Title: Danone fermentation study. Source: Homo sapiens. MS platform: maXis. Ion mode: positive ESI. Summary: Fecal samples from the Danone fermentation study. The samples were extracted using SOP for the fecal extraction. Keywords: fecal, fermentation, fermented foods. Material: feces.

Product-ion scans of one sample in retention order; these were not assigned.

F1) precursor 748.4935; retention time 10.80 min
309.2814,144
677.5840,165
724.8160,164
725.1581,191
725.4996,895
725.8297,999
726.1714,800
726.8350,180
744.8433,180
745.1703,173
745.5136,171
745.5751,227
746.5848,149
748.4835,108

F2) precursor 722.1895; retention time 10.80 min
99.0791,564
117.0909,868
157.1221,498
247.8295,999
267.1776,561
371.2415,539
409.2697,557
438.2904,886
447.2978,934
467.3076,776
496.3265,500
563.3746,539
621.4199,771
679.4634,796

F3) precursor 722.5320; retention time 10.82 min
117.0916,886
175.1366,794
325.2192,584
380.2475,528
438.2885,631
438.7870,756
447.2941,782
467.3099,927
496.3360,999
505.3391,604
525.3550,742
563.3703,539
621.4178,843
679.4573,645

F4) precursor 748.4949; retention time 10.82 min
676.5895,157
677.5927,124
725.1533,130
725.4977,708
725.8306,999
726.1679,691
726.5019,244
726.8337,150
744.4971,182
744.8344,283
745.1643,237
745.5101,204
746.6498,121
748.4996,193

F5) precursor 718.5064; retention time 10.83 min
81.0311,529
87.0445,648
99.0808,824
117.0892,562
175.1323,721
186.1232,533
215.1464,999
306.2102,533
389.2543,916
447.2921,562
467.3116,635
525.3502,698
563.3803,807
621.4202,539

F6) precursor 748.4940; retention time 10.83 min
309.2797,145
677.5861,130
725.5013,812
725.8322,999
726.1693,719
726.4974,292
726.8396,128
727.1654,87
744.8377,269
745.1819,185
745.4937,91
745.5649,121
746.5690,226
748.4968,135

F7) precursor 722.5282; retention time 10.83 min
87.0434,586
99.0806,666
117.0907,999
157.1225,573
175.1337,585
233.1777,732
305.8729,778
409.2684,598
447.2939,764
467.3120,641
496.3325,912
505.3359,749
679.4611,956
685.4344,568

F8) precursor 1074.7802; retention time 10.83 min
87.0449,380
175.1304,217
564.3876,188
622.4233,188
679.4569,232
737.5175,147
795.5437,250
853.5774,271
911.6498,240
912.6093,142
1052.7253,201
1072.2975,235
1073.2456,294
1074.7679,999

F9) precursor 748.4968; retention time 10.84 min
309.2822,101
337.1059,72
676.5861,67
725.4988,682
725.8345,999
726.1721,612
726.5072,185
726.8513,73
744.5165,125
744.8386,112
745.1674,123
745.5111,82
745.5751,72
746.5291,62

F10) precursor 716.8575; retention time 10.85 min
99.0802,361
117.0899,581
233.1725,315
247.8304,804
267.1828,999
438.2892,451
447.2940,348
467.3125,443
496.3310,353
505.3324,356
525.3492,405
554.3773,507
621.4230,384
679.4650,474

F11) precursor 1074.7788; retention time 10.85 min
87.0423,146
157.1109,110
175.1331,183
505.3394,158
679.4564,97
726.1894,105
737.4308,98
737.5018,142
795.5615,129
853.6043,159
911.6301,102
969.6624,90
1073.0104,134
1074.7867,999

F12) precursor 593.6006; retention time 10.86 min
80.9472,55
226.9497,48
252.8917,53
309.3293,220
310.3106,999
311.3127,152
327.3370,283
337.1068,48
546.1165,50
590.3910,119
591.3309,62
591.4110,58
591.5626,61
593.6016,907

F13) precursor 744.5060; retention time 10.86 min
87.0429,84
309.2809,78
440.9633,76
676.5814,207
677.5896,100
725.5002,999
725.8318,773
726.1565,435
726.5029,131
741.4995,85
741.5435,119
742.5010,198
742.8380,144
744.5057,478

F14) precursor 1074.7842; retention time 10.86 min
87.0444,219
99.0802,144
117.0921,188
447.2913,258
563.3817,171
621.4213,238
679.4540,161
737.4958,313
795.5680,212
853.5864,217
912.6459,156
969.6677,123
1072.8201,123
1074.7854,999

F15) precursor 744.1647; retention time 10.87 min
87.0454,174
337.1208,120
365.1321,110
676.5847,163
725.4965,865
725.8328,999
726.1725,600
726.5043,177
726.8484,92
740.8390,113
741.4944,81
741.5527,160
742.5106,212
744.1696,697

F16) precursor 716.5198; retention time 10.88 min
99.0798,583
117.0918,766
186.1254,436
247.8317,999
267.1810,527
325.2189,469
389.2541,880
409.2706,474
438.2938,588
447.2938,895
467.3107,464
496.3304,573
505.3383,502
679.4653,494

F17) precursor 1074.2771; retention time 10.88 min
87.0444,154
157.1193,347
175.1336,205
387.2371,156
447.2936,229
621.4092,288
679.4607,234
737.5051,358
795.5457,514
853.5911,312
911.6326,323
969.6623,215
1071.7894,167
1074.2758,999

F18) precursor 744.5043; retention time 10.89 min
81.0303,90
87.0438,95
200.1218,92
309.2728,85
725.4980,672
725.8318,759
726.1677,387
726.5007,266
726.8516,85
741.5587,89
742.5026,105
742.5503,81
742.8466,83
744.5029,999

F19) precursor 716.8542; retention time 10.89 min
99.0797,732
117.0917,932
233.1740,556
267.1772,756
325.2207,990
389.2550,768
409.2667,981
438.2920,999
447.2933,926
467.3116,680
467.8116,744
496.3371,981
525.3550,686
563.3783,583

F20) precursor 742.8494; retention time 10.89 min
87.0409,207
99.0800,444
235.1656,199
701.4830,216
724.8236,240
725.5043,999
725.8360,228
726.1761,261
726.4946,373
739.6035,328
740.1702,207
740.5440,211
741.1743,207
742.8503,908

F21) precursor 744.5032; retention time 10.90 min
87.0444,144
157.1210,51
365.1436,59
609.4782,52
725.5005,961
725.8381,804
726.1732,548
726.4944,113
726.8400,114
741.1966,74
741.5001,72
742.5134,268
742.8454,253
744.5015,999

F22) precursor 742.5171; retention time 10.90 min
87.0428,465
117.0928,231
186.1198,249
258.1645,312
327.2260,488
724.4973,244
725.5031,787
725.8387,565
726.5110,312
729.1682,253
739.2560,262
739.5927,348
740.5122,344
742.5145,999

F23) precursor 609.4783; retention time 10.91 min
81.0693,92
90.9783,98
142.9423,89
200.9496,95
267.1134,89
327.2303,840
337.1057,165
338.9581,86
356.2655,101
366.1422,86
576.0797,140
590.5526,95
606.4093,133
609.4866,999

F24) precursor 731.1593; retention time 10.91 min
337.1055,150
686.4516,290
687.4448,171
725.8265,166
726.5063,191
726.8392,247
727.1728,633
727.5029,999
727.8362,166
727.9738,366
728.5046,530
729.0032,267
729.4820,258
731.1634,449

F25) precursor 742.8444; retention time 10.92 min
81.0313,304
87.0440,507
287.1837,256
337.1064,225
609.4836,154
724.7595,165
725.5009,931
725.8372,399
726.5077,185
739.0105,176
740.4954,218
740.6121,176
741.1813,165
742.8439,999

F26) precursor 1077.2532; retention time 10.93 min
157.1227,14
175.1298,14
679.4634,17
737.5021,14
738.5188,18
795.5468,13
796.5472,15
853.5723,23
912.6186,14
1074.2743,90
1074.7744,144
1075.2714,98
1075.7522,45
1077.2490,999

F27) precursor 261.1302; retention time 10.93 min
80.9363,224
90.9777,999
109.0827,275
122.0850,275
144.9794,194
165.1039,184
246.9062,245
259.0971,347

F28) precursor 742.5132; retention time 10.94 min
81.0331,239
87.0444,539
115.0745,153
117.0888,257
145.0839,163
686.0593,153
725.5063,598
725.8263,763
726.1570,297
738.7655,178
739.0137,156
739.2898,193
739.5150,352
742.5035,999

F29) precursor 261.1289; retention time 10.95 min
77.8726,25
90.9764,129
135.1194,25
157.0799,26
175.0967,31
209.1205,26
216.1470,20
246.9071,19
261.1268,999

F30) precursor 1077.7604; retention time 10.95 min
563.3738,41
679.4600,39
737.5039,38
795.5383,39
853.5918,53
911.6281,42
969.6693,39
1027.7090,31
1074.2699,106
1074.7776,256
1075.2809,121
1075.7582,56
1076.2102,33
1077.7546,999

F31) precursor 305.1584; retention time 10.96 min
113.0630,33
144.9867,21
163.1097,25
255.8203,21
262.9905,38
303.1133,26
305.1575,999

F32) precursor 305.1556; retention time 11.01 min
80.0475,40
80.9492,26
90.9768,41
91.0532,61
120.0807,35
212.2352,132
236.9942,21
282.8983,32
303.1443,62
305.1559,999

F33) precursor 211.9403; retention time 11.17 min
105.0355,300
137.9816,94
149.0586,961
154.9424,103
162.0083,100
170.9092,281
178.9981,134
180.9112,103
188.9245,740
193.9286,518
195.1301,103
205.9408,100
206.9349,147
211.9388,999

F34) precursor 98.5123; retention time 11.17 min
78.0005,45
79.0009,34
80.9742,30
86.0056,74
87.0036,955
88.0065,46
88.9522,54
89.0043,30
89.9671,34
90.9476,121
95.0120,35
96.0092,999
97.0094,208

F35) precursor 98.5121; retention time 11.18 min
77.9990,135
83.0858,30
86.0075,85
87.0037,999
87.0996,37
88.0075,31
88.9490,32
90.9479,87
96.0100,517
97.0081,74

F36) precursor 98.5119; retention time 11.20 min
74.9491,42
80.9731,49
83.0000,40
86.9765,40
87.0042,999
88.0042,91
90.9498,116
95.0096,38
95.9722,43
96.0085,664
97.0099,36

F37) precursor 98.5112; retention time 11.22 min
80.9748,32
86.0055,44
87.0042,897
88.0050,32
90.9532,39
95.0110,71
96.0093,999
96.0872,38
97.0091,180

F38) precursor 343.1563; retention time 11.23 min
105.0326,203
106.0372,65
163.0743,999
164.0775,125
224.8387,34
286.7968,33
291.8387,34
298.3545,36
298.3738,31
299.3692,36
300.8863,33
304.3635,32
315.3452,33
322.8121,40

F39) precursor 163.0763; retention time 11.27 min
90.9485,56
98.9812,31
105.0335,302
114.9561,42
125.9892,63
129.0556,32
129.9709,32
131.9729,117
139.9804,85
141.9625,44
142.9700,39
150.9529,29
163.0750,999

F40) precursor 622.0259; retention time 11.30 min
98.9821,100
153.0973,87
203.9887,103
246.9203,142
333.7963,87
393.9731,97
413.9377,113
413.9953,110
420.7816,93
484.6716,210
545.0717,97
562.2211,90
565.4556,116
622.0308,999

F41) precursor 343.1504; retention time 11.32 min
103.1059,30
105.0331,215
121.0639,30
149.0639,32
154.9459,37
163.0755,999
164.0787,132
261.8709,34
271.8653,36
300.8952,44
324.8571,38
328.8029,30

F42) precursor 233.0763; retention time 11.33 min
105.0340,150
113.9675,47
160.9952,49
168.9914,46
193.9304,79
201.9387,64
205.9502,53
209.0651,77
210.9349,118
211.9399,273
215.0275,69
229.9099,53
229.9508,60
233.0792,999

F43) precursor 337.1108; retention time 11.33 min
216.8955,73
242.8651,103
250.8807,245
263.8480,77
285.8907,124
293.8658,73
294.8187,89
294.9182,69
311.8936,67
312.8375,280
314.8326,81
329.8397,118
330.8458,999
331.0794,67

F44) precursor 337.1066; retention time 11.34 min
98.9847,16
198.7957,10
230.8412,10
250.8767,19
279.8704,9
285.8979,9
296.3455,9
298.8932,10
312.8385,59
326.3762,9
330.8450,116
332.8498,9
334.8515,11
337.1047,999

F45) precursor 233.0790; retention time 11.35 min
95.0838,60
98.9848,82
105.0341,285
170.9103,92
174.9707,82
177.9775,65
188.9244,223
193.9301,143
201.9268,135
209.0486,68
209.0716,92
211.9386,208
215.0241,135
233.0797,999

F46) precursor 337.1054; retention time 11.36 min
98.9866,13
209.8601,12
250.8604,11
270.9051,11
278.8745,10
312.8407,12
313.8966,9
314.8796,12
315.8588,8
316.8741,8
330.8477,113
334.0914,8
334.8466,11
337.1059,999

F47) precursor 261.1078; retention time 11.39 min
86.0932,37
178.9855,40
212.9861,48
213.9515,37
227.1748,40
229.9132,46
238.9291,42
242.0133,42
245.9271,70
255.8932,61
257.9044,46
257.9283,48
259.1119,42
261.1112,999

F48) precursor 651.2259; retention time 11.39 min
77.0358,59
149.0555,144
215.0217,61
324.8303,59
337.0518,137
337.1055,999
338.1059,256
376.8990,59
435.3924,57
587.7845,76
594.2252,68
599.8328,59
614.6721,72
641.9222,93

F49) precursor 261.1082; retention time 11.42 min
105.0299,70
143.1180,66
149.0350,66
181.0011,63
188.9311,51
218.9076,63
227.1650,47
238.9309,106
242.8442,55
247.9119,57
249.0656,68
253.2538,63
256.9398,49
261.1104,999

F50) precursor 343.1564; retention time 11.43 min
105.0324,206
106.0364,34
150.0641,41
163.0749,999
164.0789,138

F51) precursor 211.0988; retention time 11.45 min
105.0337,318
149.0602,999
150.0647,118
151.1024,42
181.0346,31
188.9266,84
193.9279,46
208.9302,30

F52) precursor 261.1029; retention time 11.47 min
114.9593,609
118.9145,731
121.9651,609
137.1292,561
144.9599,585
149.0622,609
165.1305,585
186.9282,999
192.9544,658
213.9805,634
220.8736,561
222.8878,707
251.8379,780
257.8515,609

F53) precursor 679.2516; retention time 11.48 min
105.0349,170
175.0888,74
337.1035,724
338.1073,198
339.1040,104
365.0521,61
365.1363,999
366.1377,191
422.7833,71
526.6566,99
545.9164,84
610.6954,76
639.0493,74
639.9340,79

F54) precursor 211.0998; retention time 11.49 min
105.0325,265
149.0598,999
150.0584,42
152.0475,31
168.9171,36
187.0660,33
188.9242,131
193.9283,42
201.9319,33

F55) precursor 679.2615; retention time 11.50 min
337.1033,623
338.1064,206
365.1390,999
366.1372,427
367.1455,196
387.9807,96
461.0306,90
483.9309,106
502.6840,112
574.4871,87
620.8729,87
623.0396,100
628.1235,90
646.0004,87

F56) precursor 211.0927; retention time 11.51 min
105.0325,456
106.0350,57
149.0593,999
150.0620,117
168.9529,35
188.9239,125
193.1617,31

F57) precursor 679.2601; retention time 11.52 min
233.0736,51
337.0797,130
337.1081,469
338.1068,130
350.2813,53
364.1310,70
365.1339,999
366.1462,290
436.8805,57
467.7331,57
488.1534,60
608.8369,51
625.1422,81
631.3745,66

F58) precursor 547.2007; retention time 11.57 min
116.9698,104
133.9662,63
167.9350,53
207.0481,49
233.0750,138
337.1043,999
338.1065,233
406.8403,51
429.8281,51
451.0659,51
453.9290,61
459.7501,55
498.5298,106
502.7975,51

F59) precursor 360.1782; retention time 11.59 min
105.0334,219
106.0474,35
163.0752,999
164.0814,104
170.9115,37
267.8836,39
285.8998,86
296.8634,35
311.8267,43
313.9046,45
314.8758,62
325.8805,47
338.8503,42
344.1573,35

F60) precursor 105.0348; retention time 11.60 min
77.0395,127
80.9914,66
95.0510,237
105.0321,999

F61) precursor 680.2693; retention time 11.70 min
337.0543,39
337.1041,389
338.1040,116
343.2905,60
365.1363,999
365.7261,44
366.1391,116
404.8221,61
410.8626,50
580.3495,37
619.6537,37
626.5831,39
628.4659,40
636.8959,48

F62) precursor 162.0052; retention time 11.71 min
80.9443,122
105.0325,999
117.9813,475
136.9926,128
139.9717,158
140.9848,177
142.0695,292
147.0475,225
151.0469,225

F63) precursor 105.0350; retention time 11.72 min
77.0356,120
95.0470,142
105.0344,999

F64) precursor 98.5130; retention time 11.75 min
86.0057,70
87.0043,707
88.9550,136
96.0096,999

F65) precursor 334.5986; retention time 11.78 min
105.0342,147
128.8941,47
149.0596,999
150.0612,549
151.0673,87
152.0683,62
173.1210,52
213.8866,47
222.9612,72
268.8922,70
283.0282,49
312.8320,47
329.8693,64
330.8543,80

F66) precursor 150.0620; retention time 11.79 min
99.0005,113
105.0161,148
105.0333,999
106.0136,104
106.0431,248
150.0629,904

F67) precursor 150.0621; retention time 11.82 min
80.9938,58
93.0643,49
105.0329,999
106.0369,65
106.0503,53
126.9756,38
132.0034,42
140.9583,44
150.0633,692

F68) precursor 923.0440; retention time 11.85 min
185.9498,113
245.9353,91
247.9328,291
319.9358,91
321.9309,187
433.9463,185
453.9503,158
543.9630,113
545.9572,144
565.9661,415
677.9770,706
678.9684,142
789.9881,999
790.9922,134

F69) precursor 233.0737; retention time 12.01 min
95.0480,30
105.0346,161
117.9406,24
163.0741,23
176.9319,24
177.0076,23
182.9957,24
192.9010,34
192.9838,28
210.0270,32
211.9344,39
218.0675,48
222.9418,24
233.0771,999

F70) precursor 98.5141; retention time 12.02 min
80.9745,178
82.9949,89
87.0043,906
88.9566,137
95.0103,117
96.0102,999

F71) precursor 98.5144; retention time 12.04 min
87.0041,792
89.0049,94
90.9481,166
95.9574,132
96.0097,999
97.0108,181

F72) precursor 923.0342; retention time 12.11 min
229.9216,135
245.9309,121
247.9286,194
319.9294,118
321.9289,400
411.9407,136
433.9393,177
453.9507,207
545.9550,134
565.9613,269
657.9668,167
677.9805,912
789.9911,999
790.9836,207

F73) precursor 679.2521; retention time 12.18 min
337.1028,564
338.1091,153
339.0692,52
343.1504,39
365.1368,999
366.1376,325
487.9329,39
536.4572,46
550.2287,48
551.0189,44
591.4419,44
599.7164,39
652.8029,39
661.9039,37

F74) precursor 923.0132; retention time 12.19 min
236.9615,92
247.9359,145
250.9139,63
319.9362,169
321.9285,117
339.9384,73
341.9419,81
433.9425,108
565.9646,155
677.9785,419
678.9743,66
789.9923,499
790.9942,97
923.0135,999

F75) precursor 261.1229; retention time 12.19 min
86.9389,675
105.0323,702
125.1009,729
147.1182,702
149.0529,567
165.9847,594
170.8595,459
177.0478,648
204.9120,999
227.9344,756
234.9486,513
237.9030,702
256.8942,540
256.9364,486

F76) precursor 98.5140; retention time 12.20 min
74.9394,188
87.0043,999
88.9693,101
90.9461,113
96.0096,999
97.0035,176

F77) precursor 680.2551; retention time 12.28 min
149.0589,31
296.8535,53
329.0447,32
337.0514,37
337.1034,610
338.1173,55
365.1346,999
366.1014,36
366.1356,146
383.7638,31
583.8659,42

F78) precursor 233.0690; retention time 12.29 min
95.0851,250
105.0333,999
131.9751,221
178.9983,211
188.9194,279
189.9487,211
193.9294,336
196.9920,298
201.8384,221
205.0168,269
207.0516,384
209.0640,240
210.9376,317
217.1057,211

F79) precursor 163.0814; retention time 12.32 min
85.0278,150
105.0341,999
106.0379,104
113.9604,170
116.9696,287
135.9651,313
139.9780,163
150.9862,144

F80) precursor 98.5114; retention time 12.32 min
74.9531,49
87.0031,532
92.9460,52
96.0092,999
97.0110,76

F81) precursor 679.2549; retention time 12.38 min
149.0594,61
163.0792,125
237.8521,31
337.1055,510
338.1042,76
365.1360,999
366.1385,108
367.1447,48
552.9162,36
586.1618,41
590.3046,39
620.7441,31

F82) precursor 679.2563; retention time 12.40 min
105.0464,43
163.0756,43
243.0890,34
337.1056,569
338.1087,49
365.1347,999
366.1427,173
367.1406,96
453.9268,33
467.0115,44
467.1908,32
507.7160,34
550.9622,32
581.7155,38

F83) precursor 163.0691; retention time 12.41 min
81.0653,131
105.0321,999
106.0481,69
117.9744,53
131.9756,59

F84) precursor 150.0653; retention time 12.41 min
77.0397,65
95.0470,63
105.0338,999
106.0363,112
113.9618,49
132.0019,109
137.8279,144
140.9540,106
146.0288,57
150.0627,520

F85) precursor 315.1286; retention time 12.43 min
105.0334,107
149.0593,999
150.0633,126

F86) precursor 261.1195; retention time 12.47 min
99.0423,905
136.9220,843
143.1105,687
183.1376,905
197.9996,593
200.0717,780
200.9846,999
212.9268,562
216.8995,593
218.9350,531
236.1604,968
245.0398,968
258.9174,531
259.1188,593

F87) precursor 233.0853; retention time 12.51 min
105.0334,999
157.0512,254
179.0029,246
183.8628,192
188.9297,223
193.9330,177
195.0064,231
197.0091,284
209.0662,492
211.9385,246
215.0197,277
216.9781,277
218.0734,192
218.9556,200

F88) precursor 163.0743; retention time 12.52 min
81.0333,77
101.0256,69
105.0325,676
106.8907,64
139.9789,64
141.9524,54
153.9576,54
163.0747,999

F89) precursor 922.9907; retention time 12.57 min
245.9371,128
247.9331,347
250.9150,161
319.9332,93
321.9302,222
433.9406,118
453.9435,185
565.9608,308
657.9716,99
675.9765,105
677.9774,524
678.9823,104
789.9890,999
790.9891,126

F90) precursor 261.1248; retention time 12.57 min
84.9570,613
139.0364,658
148.9930,454
149.0598,522
179.0052,590
193.0367,999
211.8925,839
216.8774,545
236.8828,363

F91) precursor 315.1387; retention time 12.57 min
105.0324,103
149.0594,999
150.0635,106
